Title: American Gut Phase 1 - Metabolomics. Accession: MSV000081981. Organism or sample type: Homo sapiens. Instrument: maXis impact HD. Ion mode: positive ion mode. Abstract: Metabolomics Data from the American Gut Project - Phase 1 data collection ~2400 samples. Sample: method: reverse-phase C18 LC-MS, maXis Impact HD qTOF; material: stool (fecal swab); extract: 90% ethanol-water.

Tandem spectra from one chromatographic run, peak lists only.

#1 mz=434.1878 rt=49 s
strong (>30%): 434.1908
medium (5-30%): 127.0828 129.1377 141.0739 151.0883 169.0925 182.8362 193.0770 207.0665 211.1118 219.1161 259.0987 272.1396 290.1776 304.1111 306.1864 321.8771 392.1782

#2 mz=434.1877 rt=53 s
strong (>30%): 434.1905
medium (5-30%): 127.0876 148.0633 169.0934 201.0691 306.1261 308.2069 392.1709
weak (<5%): 84.0452 167.0435 181.0353 200.1013 225.0821 267.1844 283.0811 289.1761 324.0153 374.1556

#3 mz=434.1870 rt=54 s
strong (>30%): 434.1897
medium (5-30%): 169.0960 247.1238 289.1651 323.1555
weak (<5%): 153.0641 209.0929 235.0654 240.0468 240.1608 251.8581 326.1548 327.1312 351.0641 384.1232 417.1782 417.2238 431.2067

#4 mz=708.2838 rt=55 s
strong (>30%): 189.0872
medium (5-30%): 155.0772 209.0539 210.0517 263.0417 268.0541 277.0432 278.1603 284.0876 289.9431 294.0276 297.0042 354.9786 355.1206 543.2061 544.1987 546.6710 568.1951

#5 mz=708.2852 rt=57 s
strong (>30%): 189.0856 543.1993
medium (5-30%): 166.0851 232.1399 244.0781 278.1019 285.0832 317.0488 355.1182 424.1304 440.0851 496.0616 526.0998 541.1529 541.2491 602.0247 611.1586 705.9734

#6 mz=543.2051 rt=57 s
strong (>30%): 189.0861
medium (5-30%): 227.0670 231.1285 284.0821 355.1273
weak (<5%): 86.0621 132.0664 139.0503 166.0905 190.0869 209.0569 210.0575 271.9966 285.0939 317.1729 327.1263 465.1045 541.2316

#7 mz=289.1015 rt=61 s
strong (>30%): 116.0693
medium (5-30%): 86.0608 121.0817 128.0328 132.0692 139.0894 146.0465 174.0394 178.1034 181.1034 207.0699 211.0125 218.0608 229.0474 261.1219 270.2126 271.0937 289.1010

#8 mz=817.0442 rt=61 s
strong (>30%): 261.0883 432.9915 560.9017 651.9607 652.9636
medium (5-30%): 120.0790 166.0868 188.0336 262.0939 271.9265 313.9582 370.9463 386.9790 388.9630 415.9777 416.9954 469.8577 566.1750

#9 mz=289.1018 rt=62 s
strong (>30%): 116.0690
medium (5-30%): 85.0261 117.0760 122.0532 128.0317 130.0512 137.0767 146.0449 173.0916 174.0413 207.0753 208.1252 225.0952 242.0613 245.0919 253.0792 271.0818 289.1051

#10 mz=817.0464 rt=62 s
strong (>30%): 261.0851 415.9854 560.9040 651.9705 652.9746
medium (5-30%): 166.0829 243.9287 244.0862 313.9579 315.9136 370.9515 381.1013 386.0474 388.9631 432.9874 468.4533 560.5942 561.9047

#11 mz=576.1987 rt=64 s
strong (>30%): 576.2036
medium (5-30%): 159.0551 165.0999 189.0877 228.1084 274.0252 347.0692 398.6875 402.1132 519.1646 574.2305
weak (<5%): 166.0874 184.0690 226.7628 268.0950 308.1219 446.6502 447.1366

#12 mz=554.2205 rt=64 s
strong (>30%): 155.0452 189.0881 286.1396 554.2219
medium (5-30%): 166.1058 170.0856 184.0701 212.0649 287.1433 302.0662 303.0979 338.1566 343.1631 366.1364 367.1291 408.1111 518.2023 551.2896

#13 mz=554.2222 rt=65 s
strong (>30%): 189.0869 212.0658 286.1367 366.1387 554.2195
medium (5-30%): 155.0412 155.0744 269.0826 277.1294 287.1405 338.1423 339.1457 390.9102 400.1813 451.1243 479.1978 480.2024 521.0084

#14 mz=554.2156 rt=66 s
strong (>30%): 286.1384 554.2214
medium (5-30%): 155.0466 184.0702 189.0798 212.0674 269.0906 277.1340 287.1462 289.1064 343.1676 366.1382 367.1469 479.1881 537.1997
weak (<5%): 183.0843 193.1358 435.1321

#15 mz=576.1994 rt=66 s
strong (>30%): 576.2010
medium (5-30%): 189.0838 227.0644 245.1569 363.1498 519.1770 555.1985 556.2047 573.2630
weak (<5%): 229.0789 244.0925 265.0881 286.1447 319.0524 328.0870 383.1386 434.0252 531.2007

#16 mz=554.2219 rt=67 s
strong (>30%): 286.1378 554.2174
medium (5-30%): 116.0655 155.0444 156.0446 182.9704 189.0844 190.0892 212.0654 268.1237 269.0842 287.1399 327.1353 338.1421 343.1613 366.1348 367.1380 536.2126

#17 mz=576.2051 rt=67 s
strong (>30%): 576.2011
medium (5-30%): 116.0727 132.0639 157.0635 189.0889 205.0554 218.0493 308.1285 340.1004 372.0750 385.1362 406.1339 443.0823 454.1063 511.1410 514.2031 519.1741 536.4225

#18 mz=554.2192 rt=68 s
strong (>30%): 189.0843 212.0675 286.1403 366.1374 554.2236
medium (5-30%): 127.0854 155.0438 161.0766 269.0867 287.1447 310.0621 338.1516 339.1515 343.1626 367.1283 378.1465 536.2190 552.6646

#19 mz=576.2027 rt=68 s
strong (>30%): 576.2031
medium (5-30%): 189.0869 519.1768 574.2868
weak (<5%): 190.0893 209.0818 227.0706 245.1328 291.0631 293.0733 318.1712 331.0321 335.8084 406.1266 408.1597 459.9602 515.0685 557.1612

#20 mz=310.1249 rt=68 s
strong (>30%): 98.0712 106.0498 116.0701 130.0672 132.0825 135.1195 138.0507 143.0834 144.9778 171.0419 195.0733 217.1412 222.9801 254.1152 261.1429 263.0659 264.0652 308.1470

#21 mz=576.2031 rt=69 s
strong (>30%): 576.2031
medium (5-30%): 189.0864 519.1774
weak (<5%): 154.0455 159.0803 190.0888 209.0537 227.0721 244.0943 248.9733 310.9318 380.0423 382.1082 385.1451 414.0486 573.2485 573.2941 574.6581

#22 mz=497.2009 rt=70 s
strong (>30%): 229.1192
medium (5-30%): 127.0840 176.9880 209.0900 212.0688 250.1305 269.0858 272.1291 277.1383 286.1482 309.1179 338.1411 366.1486 383.1639 384.1131 404.0932 465.0307 497.2003

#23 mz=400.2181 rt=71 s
strong (>30%): 137.0448 139.0867 209.0904 400.2166
medium (5-30%): 167.0810 173.0850 174.0406 189.0637 197.0896 211.1026 217.0926 238.1268 255.1397 262.0724 267.1201 268.0794 301.1559 398.2073

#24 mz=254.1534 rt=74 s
strong (>30%): 195.1119 238.1189
medium (5-30%): 116.0695 123.1184 125.0720 127.0726 134.0919 137.0655 167.1169 177.1109 182.0414 194.1109 196.1211 208.0531 236.0406 236.9304 239.1166 250.0848

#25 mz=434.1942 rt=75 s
strong (>30%): 434.1894
medium (5-30%): 127.0877 169.0960 323.1518 392.1770
weak (<5%): 89.1044 144.0653 155.1202 183.1127 184.1415 201.0671 229.0535 262.7336 343.2049 366.1884 396.1838 416.1772 417.2065

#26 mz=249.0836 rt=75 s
strong (>30%): 249.0805
medium (5-30%): 112.0382 120.0784 124.1085 125.8708 156.0724 157.0885 160.1098 164.0889 182.0499 189.0886 210.9173 230.0471 231.0672 241.1137

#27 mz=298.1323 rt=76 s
strong (>30%): 234.1114 280.1153
medium (5-30%): 120.0805 152.0576 163.0917 166.0899 211.1145 216.1036 220.0908 225.0576 235.1165 244.0966 262.1028 263.1040 268.0791 281.1182 282.1190 298.1306

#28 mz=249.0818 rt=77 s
strong (>30%): 249.0831
medium (5-30%): 75.0431 80.0491 95.0853 110.0723 116.0689 120.0668 123.0604 128.0734 183.0144 193.1164 198.0796 211.0371 214.1113 219.0773 222.0706 226.9786 230.0514

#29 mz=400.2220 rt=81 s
strong (>30%): 400.2188
medium (5-30%): 129.1045 139.0852 155.0373 165.9802 169.0469 195.1100 217.0215 226.1224 230.0703 247.1169 254.1498 258.0430 297.0877 354.2038 384.1518 390.0192 398.1961

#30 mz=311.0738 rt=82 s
strong (>30%): 132.0793 145.0265 162.0889 178.0859 181.0939 195.0767 201.0070 225.1550 245.9495 251.0632 252.0641 264.0948 273.0447 283.0582 292.1140 293.1207 294.1370 309.1018

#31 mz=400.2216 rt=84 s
strong (>30%): 400.2188
medium (5-30%): 139.0847 151.8759 173.0903 174.0962 181.0958 198.1364 203.9729 209.0920 226.1154 227.0663 238.1171 251.0212 271.0922 283.1417 284.1174 398.0803 398.2010

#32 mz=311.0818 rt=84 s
strong (>30%): 311.0819
medium (5-30%): 84.0489 97.0270 100.0729 120.0839 130.0487 158.0913 170.0722 191.0391 195.0717 196.0762 198.0200 213.9461 223.0163 283.0432 295.1707 300.0779 301.0705

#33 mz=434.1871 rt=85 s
strong (>30%): 434.1891
medium (5-30%): 392.1789
weak (<5%): 98.0974 127.0837 158.0753 169.0969 170.0999 182.1276 191.0368 201.0711 209.0930 227.0972 249.0858 261.0794 272.1409 289.1628 302.1688 323.1581

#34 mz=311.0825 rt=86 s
strong (>30%): 195.0743 283.0580 301.0692 311.0848
medium (5-30%): 130.1421 133.0765 154.0887 155.1185 166.0632 182.0764 196.0237 205.0877 245.0622 265.0501 285.0536 289.0757 293.1263 302.0922

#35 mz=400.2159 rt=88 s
strong (>30%): 400.2161
medium (5-30%): 84.0819 116.0701 125.0341 130.1031 137.0469 163.1012 198.1287 209.0905 226.1134 227.1086 255.1363 282.2531 283.1435 340.1488 382.2076 383.1805 398.2076

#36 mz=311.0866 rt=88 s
strong (>30%): 311.0834
medium (5-30%): 89.0579 136.0746 149.0383 163.0689 166.1068 195.0773 214.1059 216.1000 235.1070 264.1227 265.0591 271.2097 283.0541 284.0653 295.0301 301.0691 309.0764

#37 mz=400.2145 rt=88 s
strong (>30%): 400.2183
medium (5-30%): 139.0823 167.0809 195.1096 209.0288 210.1012 226.1177 228.0989 230.0282 236.7732 254.1138 283.0594 301.1508 340.1370 354.2190 398.2066 398.6643
weak (<5%): 198.1319

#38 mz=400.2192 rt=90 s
strong (>30%): 400.2208
medium (5-30%): 129.1017 139.0865 140.0725 167.0831 173.0860 197.8561 209.0917 226.1153 229.1053 238.1153 249.0804 255.0610 255.1568 283.1377 299.1728 373.1756 398.2176

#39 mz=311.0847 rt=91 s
strong (>30%): 311.0833
medium (5-30%): 119.0469 120.0806 122.0896 136.0768 143.0814 146.1068 154.0141 182.0770 195.0761 209.0904 214.0292 254.0787 271.2566 283.0602 295.1937 301.0712 302.1225

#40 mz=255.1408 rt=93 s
strong (>30%): 195.1135 238.1172
medium (5-30%): 116.0709 150.0831 167.1218 193.1070 196.1154 208.0898 210.1211 238.0730
weak (<5%): 122.0955 136.0353 168.1192 172.0253 179.1197 194.1342 213.9225 226.9413

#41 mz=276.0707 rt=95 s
strong (>30%): 84.9577 89.0223 126.0135 129.0736 156.0848 175.9931 184.0978 200.0549 214.1465 215.1717 219.1177 233.1281 242.1320 257.0755
medium (5-30%): 157.0780 258.0610 258.1363 260.1487

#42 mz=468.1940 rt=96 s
strong (>30%): 242.1007
medium (5-30%): 166.1042 166.9897 229.1236 243.0758 243.1041 244.1022 291.0880 291.1666 302.0694 302.0990 318.1611 340.2244 363.0846 369.0984 392.0091 439.8658 466.1911

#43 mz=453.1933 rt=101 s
strong (>30%): 227.1016
medium (5-30%): 85.0457 128.0894 129.0690 181.0959 209.0877 210.0984 228.1185 229.0990 250.0854 276.1372 289.1207 342.0743 348.6625 359.2390 392.1853 413.9644 450.6950

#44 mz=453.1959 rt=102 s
strong (>30%): 227.1035
medium (5-30%): 128.0706 156.0676 181.0984 189.0956 198.0936 200.1296 209.0906 228.1070 229.1168 233.1530 249.0873 265.0475 284.0895 338.6829 340.1227 341.1082 438.1821

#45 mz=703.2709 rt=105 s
strong (>30%): 249.0820 475.1757 477.1741
medium (5-30%): 229.1180 250.0850 276.0768 343.1636 347.1118 363.1268 365.1427 398.1129 474.1942 475.2260 476.1768 478.1255 478.1647 481.1526 662.5693

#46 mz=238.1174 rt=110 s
strong (>30%): 195.1136 238.1192
medium (5-30%): 125.0678 167.1180 196.1157
weak (<5%): 86.0979 95.0222 97.0727 113.0668 132.0476 191.0945 191.1240 193.1145 199.0580 213.9229 216.0299 219.1015 227.0110

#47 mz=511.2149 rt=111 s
strong (>30%): 229.1176 511.2163
medium (5-30%): 127.0852 132.0643 155.0792 195.1120 196.1166 197.0534 229.0661 230.1191 238.1161 245.1140 255.1446 283.1011 286.0994 286.1403 380.1609 494.2026

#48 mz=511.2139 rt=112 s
strong (>30%): 229.1184
medium (5-30%): 127.0842 132.0688 155.0803 198.0854 226.0860 230.1200 238.1156 255.1427 283.1053 286.1418 293.0973 380.1519 511.2103
weak (<5%): 187.0680 352.6736 381.1680 493.2065

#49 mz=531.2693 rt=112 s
strong (>30%): 277.1252
medium (5-30%): 130.0873 189.0912 221.0726 229.1139 230.1127 276.0683 278.1335 286.1323 303.0879 314.1739 330.1255 333.1603 379.1656 420.1466 456.2209 512.2047 529.2441

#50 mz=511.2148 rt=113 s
strong (>30%): 229.1180
medium (5-30%): 155.0796 181.1008 195.1117 226.0830 230.1210 238.1196 255.1510 283.1038 286.1428 287.1473 371.9366 380.1614 511.2132
weak (<5%): 127.0860 132.0648 189.0870 493.2001

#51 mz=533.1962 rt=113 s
strong (>30%): 277.1258 533.1965
medium (5-30%): 116.0690 221.8602 277.0933 278.1315 280.1407 308.1202 420.1497 421.1533 437.1293 478.2244
weak (<5%): 234.8052 238.1173 273.1112 323.0936 341.1568 437.1976

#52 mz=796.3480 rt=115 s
strong (>30%): 229.1171 796.3495
medium (5-30%): 115.0876 155.0778 157.0772 171.0748 227.0714 382.1657 399.1865 511.2032 665.2856
weak (<5%): 201.0889 225.0850 380.1603 400.1856 401.1855 421.1241 533.1973

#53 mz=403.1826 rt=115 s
strong (>30%): 116.0683 171.0760 187.1089 189.0862 217.0801 229.1166 271.0933 288.1212 403.1779
medium (5-30%): 159.0743 253.1281 289.1171 302.1352 321.1662 358.3243 383.1071 387.1443 401.2089

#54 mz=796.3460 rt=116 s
strong (>30%): 796.3467
medium (5-30%): 171.0754 229.1178 268.1291 286.1406 399.1851 511.2146
weak (<5%): 172.1060 227.1030 230.1183 240.1298 284.1055 285.1559 398.1519 400.1991 568.2422 665.2987 779.3394

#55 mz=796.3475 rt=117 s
strong (>30%): 796.3471
medium (5-30%): 229.1154 399.1856
weak (<5%): 115.0855 171.0737 172.1059 175.0881 230.1190 267.0745 268.1270 270.1284 286.1398 382.1927 398.1663 400.1880 493.2057 568.2419 569.2331

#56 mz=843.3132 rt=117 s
strong (>30%): 547.1974 843.3123
medium (5-30%): 171.0744 203.0735 226.0754 286.1054 288.0833 297.1221 304.1107 377.1316 401.1333 458.1491 529.1721 548.2069 825.3105 826.3052 839.3792 840.3900

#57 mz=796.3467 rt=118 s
strong (>30%): 796.3474
medium (5-30%): 171.0753 229.1173 286.1412 398.1657 399.1866
weak (<5%): 115.0888 155.0779 172.1081 209.0522 230.1247 268.1286 382.1734 400.1453 400.1931 401.1915 511.2150 550.2236

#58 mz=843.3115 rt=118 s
strong (>30%): 547.2029 843.3081
medium (5-30%): 171.0809 182.0866 286.0992 297.1133 304.1074 377.1253 401.1320 425.1069 443.5393 485.2247 501.0540 515.1963 529.1839 548.2029 618.2236 839.3698

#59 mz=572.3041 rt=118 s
strong (>30%): 572.3014
medium (5-30%): 129.0996 216.0809 220.0608 270.1478 281.1482 290.0349 322.0605 337.1940 416.1823 439.0642 515.2831 527.2751 528.2085 554.1866 554.2889 569.2399 570.1942

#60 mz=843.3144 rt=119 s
strong (>30%): 547.1957 843.3101
medium (5-30%): 171.0726 185.0534 214.1241 244.0940 286.1079 286.1515 377.1337 529.1902 530.2030 548.1566 548.2034 618.2465 754.2753 839.3152 839.3663 840.3655
